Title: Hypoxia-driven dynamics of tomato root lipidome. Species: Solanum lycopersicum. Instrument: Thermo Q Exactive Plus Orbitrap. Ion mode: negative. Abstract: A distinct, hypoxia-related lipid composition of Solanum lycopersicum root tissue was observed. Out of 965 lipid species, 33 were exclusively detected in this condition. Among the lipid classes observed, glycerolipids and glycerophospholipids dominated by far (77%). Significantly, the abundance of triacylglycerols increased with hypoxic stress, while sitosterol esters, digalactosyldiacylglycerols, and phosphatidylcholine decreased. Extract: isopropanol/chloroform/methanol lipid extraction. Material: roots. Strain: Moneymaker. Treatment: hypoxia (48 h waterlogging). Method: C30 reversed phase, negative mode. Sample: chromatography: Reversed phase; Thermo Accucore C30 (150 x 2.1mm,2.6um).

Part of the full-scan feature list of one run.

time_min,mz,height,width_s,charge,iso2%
3.22,554.3460,4.9e5,26,1,-
3.25,115.9158,8.3e4,4,-,-
3.25,115.9155,8.9e4,9,-,-
3.26,144.9778,6.9e4,3,-,-
3.27,221.1817,6.4e4,17,-,-
3.28,115.9149,9.6e4,3,-,-
3.31,117.9349,4.6e5,7,-,-
3.31,131.9143,3.4e5,6,-,-
3.32,117.9176,3.7e5,5,-,-
3.32,213.9180,1.4e5,165,-,-
3.32,134.9205,1.4e5,9,-,-
3.32,371.8856,1.1e5,130,-,-
3.32,144.9163,1.0e5,23,-,-
3.32,115.8790,8.3e4,7,-,-
3.32,144.8665,8.0e4,9,-,-
3.33,115.9150,1.0e5,8,-,-
3.37,466.2935,5.0e5,25,1,5
3.39,117.9176,3.6e5,4,-,-
3.43,100.9244,3.9e5,25,-,-
3.43,121.0280,1.2e5,23,-,-
3.43,115.9154,8.9e4,8,-,-
3.43,163.9207,5.8e4,148,-,-
3.44,335.9121,8.8e4,97,-,-
3.44,289.8464,7.7e4,35,-,-
3.46,113.9250,5.1e5,2,-,-
3.48,131.9143,3.2e5,8,-,-
3.49,117.9349,4.8e5,6,-,-
3.49,115.9599,8.8e4,9,-,-
3.49,113.0229,7.0e4,3,-,-
3.50,118.9228,5.4e5,29,-,-
3.50,117.9176,3.5e5,4,-,-
3.50,117.9238,1.2e5,18,-,-
3.50,134.9205,1.1e5,5,-,-
3.50,115.9153,9.4e4,7,-,-
3.50,144.9786,8.5e4,9,-,-
3.51,144.9165,9.9e4,10,-,-
3.52,117.9349,4.9e5,3,-,-
3.52,113.9250,5.4e5,4,-,-
3.52,115.8791,8.1e4,4,-,-
3.56,115.9154,8.4e4,6,-,-
3.56,113.0228,7.0e4,4,-,-
3.57,117.9176,3.3e5,2,-,-
3.57,144.8668,7.8e4,3,-,-
3.58,115.9152,9.5e4,8,-,-
3.60,131.9143,3.1e5,3,-,-
3.62,115.9604,7.8e4,3,-,-
3.62,144.9798,6.9e4,3,-,-
3.63,134.9205,1.4e5,14,-,-
3.65,134.8933,4.7e5,5,-,-
3.65,144.8651,8.6e4,6,-,-
3.66,100.9244,3.4e5,3,-,-
3.66,101.9322,3.5e5,71,-,-
3.66,144.9166,1.0e5,19,-,-
3.67,117.9177,3.8e5,12,-,-
3.69,144.9798,6.3e4,3,-,-
3.69,115.9605,6.2e4,3,-,-
3.71,117.9349,5.3e5,9,-,-
3.73,115.9152,8.8e4,11,-,-
3.73,144.8656,8.4e4,8,-,-
3.75,115.8788,8.9e4,9,-,-
3.79,144.9780,8.6e4,7,-,-
3.79,377.1423,6.4e4,8,1,-
3.80,115.9594,9.3e4,7,-,-
3.80,113.0230,7.8e4,5,-,-
3.81,422.1402,1.4e5,11,1,-
3.82,131.9143,3.2e5,7,-,-
3.82,115.9158,8.1e4,6,-,-
3.84,144.9167,1.0e5,26,-,-
3.84,115.9152,9.5e4,9,-,-
3.84,115.8792,8.3e4,5,-,-
3.85,134.9205,1.3e5,14,-,-
3.85,144.8658,8.4e4,6,-,-
3.85,134.8933,4.6e5,14,-,-
3.85,100.9245,3.6e5,5,-,-
3.85,130.9276,2.4e5,63,-,-
3.86,102.9305,8.0e4,14,-,-
3.86,272.2312,7.5e4,9,-,-
3.88,271.2279,3.6e5,13,-,-
3.88,115.8794,8.7e4,4,-,-
3.90,131.9143,3.2e5,6,-,-
3.90,115.9603,8.3e4,13,-,-
3.92,113.0228,6.9e4,5,-,-
3.93,100.9244,3.1e5,4,-,-
3.93,144.9173,8.5e4,5,-,-
3.94,115.9152,8.5e4,14,-,-
3.97,117.9349,5.4e5,23,-,-
3.98,113.0227,8.1e4,6,-,-
4.02,117.9237,1.2e5,9,-,-
4.03,100.9245,3.3e5,8,-,-
4.04,101.9399,2.0e5,11,-,-
4.04,144.9172,9.4e4,2,-,-
4.06,144.9165,9.9e4,9,-,-
4.07,131.9143,2.9e5,9,-,-
4.09,148.9378,5.7e4,11,-,-
4.10,115.9155,8.3e4,9,-,-
4.10,144.8655,8.3e4,12,-,-
4.11,327.1268,7.0e4,12,1,-
4.12,372.1244,1.7e5,11,-,-
4.12,113.0226,7.4e4,3,-,-
4.15,115.9151,8.6e4,8,-,-
4.19,131.9143,3.4e5,5,-,-
4.19,115.9604,6.2e4,3,-,-
4.20,115.8795,8.8e4,6,-,-
4.20,117.9238,1.0e5,13,-,-
4.21,113.9248,5.6e5,5,-,-
4.22,131.9143,3.1e5,6,-,-
4.22,115.9152,8.4e4,9,-,-
4.22,113.0229,7.9e4,9,-,-
4.25,100.9245,3.0e5,4,-,-
4.29,144.9785,8.5e4,17,-,-
4.31,131.9143,3.4e5,11,-,-
4.31,117.9237,1.1e5,3,-,-
4.33,134.8933,5.3e5,6,-,-
4.33,144.9163,9.4e4,24,-,-
4.35,117.9177,3.6e5,10,-,-
4.35,568.3618,1.0e5,13,-,-
4.35,112.9802,6.0e4,6,-,-
4.36,101.9399,2.0e5,35,-,-
4.36,148.9378,6.1e4,83,-,-
4.37,144.8665,8.3e4,7,-,-
4.37,115.9152,8.2e4,13,-,-
4.42,115.9606,5.9e4,3,-,-
4.44,117.9349,5.4e5,15,-,-
4.44,117.9177,3.7e5,10,-,-
4.44,101.9322,3.5e5,13,-,-
4.44,115.9150,8.3e4,5,-,-
4.45,163.8962,9.1e4,31,-,-
4.45,128.9272,7.3e4,6,-,-
4.45,112.9800,5.9e4,12,-,-
4.48,144.9168,9.6e4,25,-,-
4.48,197.8071,5.9e4,3,-,-
4.50,144.9798,6.1e4,11,-,-
4.52,115.8780,6.3e4,4,-,-
4.52,144.8645,6.1e4,4,-,-
4.53,480.3094,1.1e5,11,1,-
4.55,115.9153,8.7e4,11,-,-
4.60,285.2434,6.0e4,12,-,-
4.60,117.9349,5.3e5,6,-,-
4.60,131.9143,2.9e5,9,-,-
4.60,144.9167,9.9e4,18,-,-
4.60,144.9171,9.9e4,4,-,-
4.60,115.9154,9.5e4,10,-,-
4.60,115.8784,8.1e4,5,-,-
4.60,112.9805,6.3e4,6,-,-
4.60,116.9237,6.0e4,40,-,-
4.61,100.9245,3.7e5,7,-,-
4.63,101.9322,3.2e5,10,-,-
4.64,115.9591,8.7e4,5,-,-
4.66,131.9143,3.3e5,8,-,-
4.66,115.9152,8.6e4,7,-,-
4.66,144.8669,6.7e4,5,-,-
4.69,112.9800,6.9e4,6,-,-
4.69,117.9177,4.0e5,13,-,-
4.69,115.9153,8.2e4,6,-,-
4.69,115.8797,7.1e4,5,-,-
4.69,112.9461,6.2e4,6,-,-
4.71,100.9244,3.4e5,4,-,-
4.71,144.9792,7.7e4,5,-,-
4.72,279.0721,1.0e5,3,-,-
4.72,112.9803,8.3e4,10,-,-
4.72,112.9808,7.3e4,6,-,-
4.74,117.9176,3.1e5,3,-,-
4.74,115.9152,8.5e4,8,-,-
4.78,144.9164,8.3e4,10,-,-
4.78,117.9176,3.2e5,2,-,-
4.81,117.9176,3.8e5,3,-,-
4.81,131.9143,3.6e5,5,-,-
4.81,115.8784,8.7e4,10,-,-
4.81,144.8651,8.5e4,27,-,-
4.82,100.9244,3.4e5,2,-,-
4.82,144.9166,9.1e4,17,-,-
4.83,113.0228,1.1e5,2,-,-
4.83,115.9592,9.2e4,6,-,-
4.83,144.9780,8.3e4,4,-,-
4.83,158.9673,6.0e4,9,-,-
4.84,134.9205,1.2e5,14,-,-
4.85,130.9276,2.4e5,7,-,-
4.86,121.0281,1.3e5,91,-,-
4.86,386.1402,1.1e5,8,-,-
4.89,112.9874,8.5e4,12,-,-
4.89,115.9605,7.1e4,4,-,-
4.89,144.9796,6.5e4,6,-,-
4.90,226.9780,4.4e5,22,-,-
4.90,117.9176,3.8e5,6,-,-
4.90,160.9727,3.1e5,23,-,-
4.90,113.9875,3.1e5,22,-,-
4.90,131.9143,3.0e5,4,-,-
4.90,112.9800,1.0e5,11,-,-
4.90,112.9458,9.4e4,5,-,-
4.90,115.9149,9.3e4,8,-,-
4.90,114.9885,7.5e4,27,-,-
4.91,158.9089,5.7e4,10,-,-
4.91,349.2417,6.4e4,8,-,-
4.93,112.9446,8.5e4,5,-,-
4.94,115.9151,9.5e4,8,-,-
4.94,279.2328,6.8e4,7,1,-
4.94,156.9799,5.6e5,31,1,13
4.94,130.9276,2.4e5,8,-,-
4.94,113.0225,1.3e5,4,-,-
4.94,134.9205,1.3e5,13,-,-
4.94,102.9304,9.7e4,7,-,-
4.94,144.9779,8.0e4,4,-,-
4.95,379.1581,2.9e5,11,1,-
4.96,538.1328,8.2e4,19,1,-
4.97,101.9399,1.9e5,25,-,-
4.97,115.8792,8.7e4,4,-,-
4.98,100.9244,3.3e5,3,-,-
4.99,112.9802,7.6e4,13,-,-
4.99,128.9272,6.1e4,34,-,-
5.02,116.9237,6.9e4,6,-,-
5.04,117.9237,1.4e5,197,-,-
5.10,117.9176,4.3e5,12,-,-
5.10,115.9153,1.0e5,12,-,-
5.10,341.1422,7.0e4,7,-,-
5.12,131.9143,3.1e5,2,-,-
5.12,113.0234,1.2e5,7,-,-
5.12,115.9599,9.1e4,8,-,-
5.12,144.9792,8.8e4,14,-,-
5.15,100.9244,3.3e5,3,-,-
5.15,112.9445,7.2e4,9,-,-
5.17,112.9802,8.3e4,7,-,-
5.17,112.9808,7.1e4,3,-,-
5.18,130.9277,2.3e5,40,-,-
5.18,115.9153,9.4e4,12,-,-
5.18,115.8794,8.6e4,5,-,-
5.18,144.8664,8.4e4,4,-,-
5.19,117.9176,3.9e5,4,-,-
5.19,134.9205,1.4e5,20,-,-
5.19,265.1442,1.3e5,8,1,-
5.19,115.9605,8.9e4,3,-,-
5.20,134.8935,5.1e5,2,-,-
5.20,144.9282,1.0e5,155,-,-
5.20,113.0228,9.4e4,3,-,-
5.20,115.9158,8.1e4,4,-,-
5.20,119.9229,7.9e4,92,-,-
5.21,101.9399,1.8e5,19,-,-
5.22,115.8782,7.3e4,8,-,-
5.22,144.8647,6.9e4,5,-,-
5.23,100.9245,3.2e5,3,-,-
5.23,131.9143,3.0e5,8,-,-
5.23,115.9151,8.5e4,16,-,-
5.23,144.9774,6.4e4,9,1,-
5.23,113.9248,5.4e5,4,-,-
5.26,113.0230,1.1e5,8,-,-
5.27,117.9349,5.3e5,7,-,-
5.27,187.0967,3.9e5,3,1,-
5.27,145.0494,3.2e5,102,-,-
5.27,257.9084,3.2e5,54,-,-
5.27,131.0337,1.7e5,6,-,-
5.27,159.0651,1.4e5,4,-,-
5.27,121.0280,1.2e5,5,-,-
5.27,128.0339,1.2e5,4,-,-
5.27,279.0721,1.1e5,3,-,-
5.27,371.8856,8.7e4,40,-,-
5.27,116.0339,7.4e4,3,-,-
5.27,112.9803,6.5e4,9,-,-
5.27,130.0496,6.5e4,3,-,-
5.27,134.0458,6.0e4,3,-,-
5.35,134.8935,4.2e5,2,-,-
5.35,117.9349,5.5e5,3,-,-
5.35,118.9313,5.7e4,17,-,-
5.37,121.0280,1.2e5,9,-,-
5.39,113.9248,5.3e5,12,-,-
5.39,117.9349,5.2e5,5,-,-
5.39,115.8779,6.5e4,4,-,-
5.48,112.9800,5.8e4,8,-,-
5.49,113.9248,5.5e5,6,-,-
5.49,100.9245,3.2e5,5,-,-
5.49,134.9205,1.1e5,15,-,-
5.49,115.9151,9.1e4,20,-,-
5.49,144.9165,9.0e4,13,-,-
5.49,115.8789,8.0e4,4,-,-
5.49,144.8657,6.9e4,7,-,-
5.50,131.9143,2.7e5,4,-,-
5.52,335.9121,6.3e4,54,-,-
5.53,113.9248,5.6e5,2,-,-
5.53,131.9143,2.7e5,4,-,-
5.53,147.9200,1.1e5,102,-,-
5.54,117.9349,5.6e5,10,-,-
5.54,287.9035,5.7e4,31,1,-
5.57,115.9602,7.7e4,9,-,-
5.57,144.9789,7.1e4,6,-,-
5.58,113.0231,8.9e4,4,-,-
5.58,112.9804,5.7e4,13,-,-
5.60,100.9245,3.2e5,4,-,-
5.60,131.9143,2.6e5,4,-,-
5.61,113.9248,5.4e5,2,-,-
5.62,115.9158,6.5e4,4,-,-
5.63,115.8798,6.4e4,9,-,-
5.64,113.9248,4.9e5,4,-,-
5.65,112.9808,6.4e4,4,-,-
5.65,279.0720,6.2e4,8,-,-
5.65,112.9453,6.3e4,9,-,-
5.66,100.9245,2.7e5,2,-,-
5.66,144.9163,8.9e4,12,-,-
5.66,112.9802,6.7e4,11,-,-
5.67,131.9143,2.6e5,2,-,-
5.67,115.9588,6.2e4,5,-,-
5.67,144.9775,6.0e4,5,-,-
5.69,144.8657,7.4e4,10,-,-
5.70,100.9245,3.1e5,3,-,-
5.71,131.9143,2.6e5,5,-,-
5.74,112.9803,6.9e4,9,-,-
5.74,144.9788,6.8e4,18,-,-
5.78,117.9349,5.5e5,4,-,-
5.78,131.9143,2.6e5,5,-,-
5.78,130.9276,1.9e5,5,-,-
5.78,144.9169,9.6e4,10,-,-
5.78,213.9180,9.0e4,44,1,-
5.78,115.9151,8.5e4,15,-,-
5.78,115.8795,7.8e4,12,-,-
5.78,163.8962,6.3e4,44,-,-
5.80,113.9248,5.5e5,11,-,-
5.80,117.9177,3.5e5,14,-,-
5.80,101.9399,1.7e5,36,-,-
5.80,144.9172,8.9e4,4,-,-
5.80,115.9158,7.5e4,7,-,-
5.80,112.9802,6.4e4,10,-,-
5.85,100.9245,2.9e5,18,-,-
5.86,115.9604,6.6e4,10,-,-
5.86,144.8665,7.5e4,12,-,-
5.87,131.9143,2.5e5,5,-,-
5.90,158.9896,6.6e4,18,-,-
5.91,142.9279,5.1e5,5,-,-
5.91,112.9804,8.7e4,10,-,-
5.93,115.9152,7.9e4,10,-,-
5.93,112.9801,1.2e5,5,-,-
5.93,112.9459,8.4e4,15,-,-
5.93,113.0240,8.0e4,3,-,-
5.95,113.9248,5.1e5,9,-,-
5.95,112.9448,1.0e5,7,-,-
5.95,158.9674,6.9e4,8,-,-
5.95,384.1608,6.3e4,20,1,-
5.96,113.9875,3.6e5,15,-,-
5.96,117.9176,3.1e5,8,-,-
5.96,341.8571,1.1e5,35,-,-
5.96,190.9273,9.0e4,54,-,-
5.96,158.9895,7.1e4,3,-,-
5.96,501.3139,5.9e4,17,-,-
5.97,113.0226,1.3e5,4,-,-
6.00,117.9349,5.2e5,3,-,-
6.00,138.0184,9.5e4,36,-,-
6.00,112.9807,8.6e4,5,-,-
6.00,158.9895,6.9e4,7,-,-
6.00,158.9678,6.4e4,15,-,-
6.01,130.9276,2.0e5,18,-,-
6.01,113.0237,9.6e4,2,-,-
6.03,117.9351,4.7e5,3,-,-
6.03,115.8785,7.8e4,10,-,-
6.04,112.9454,1.1e5,6,-,-
6.04,144.8652,6.6e4,10,-,-
6.05,117.9177,3.4e5,9,-,-
6.05,115.9153,7.7e4,10,-,-
6.05,144.9163,6.7e4,11,-,-
6.07,113.0227,1.4e5,5,-,-
6.08,356.1655,5.8e4,5,-,-
6.10,115.9151,6.6e4,14,-,-
6.13,145.0494,1.8e5,13,-,-
6.14,149.9357,4.9e5,5,-,-
6.14,514.1328,1.6e5,19,1,-
6.14,180.9723,7.7e4,23,-,-
6.15,398.1612,6.7e4,19,-,-
6.16,248.9601,1.5e5,8,-,-
6.17,121.0281,1.4e5,45,-,-
6.18,112.9454,1.2e5,8,-,-
6.18,112.9874,1.0e5,8,-,-
6.18,255.2328,6.0e4,8,1,-
6.19,112.9804,1.2e5,11,-,-
6.19,342.8548,1.2e5,274,-,-
6.20,112.9805,9.4e4,8,-,-
6.21,134.8935,3.0e5,2,-,-
6.23,149.9357,4.6e5,7,-,-
6.25,144.9161,7.4e4,6,-,-
6.25,131.9143,2.6e5,13,-,-
6.25,113.0233,1.1e5,4,-,-
6.25,115.9602,7.3e4,4,-,-
6.25,144.9793,6.8e4,4,-,-
6.27,113.9248,5.3e5,2,-,-
6.27,134.8933,4.0e5,6,-,-
6.28,100.9245,2.7e5,5,-,-
6.28,130.9277,1.9e5,11,-,-
6.29,115.9151,8.1e4,12,-,-
6.29,115.8788,7.6e4,13,-,-
6.29,144.9165,6.9e4,7,-,-
6.29,144.8655,6.8e4,16,-,-
6.32,112.9807,7.1e4,2,-,-
6.34,149.9357,4.9e5,9,-,-
6.34,100.9245,2.9e5,7,-,-
6.34,144.9779,6.6e4,11,-,-
6.35,118.9228,4.9e5,11,-,-
6.35,500.3673,6.7e4,12,-,-
6.35,144.9172,6.2e4,3,-,-
6.36,134.9205,1.3e5,48,-,-
6.37,112.9451,8.4e4,9,-,-
6.42,112.9801,9.0e4,7,-,-
6.42,112.9462,6.9e4,9,-,-
6.43,113.0229,1.2e5,4,-,-
6.43,540.1486,9.3e4,18,1,-
6.44,381.1737,2.6e5,11,-,-
6.46,146.9221,1.1e5,6,-,-
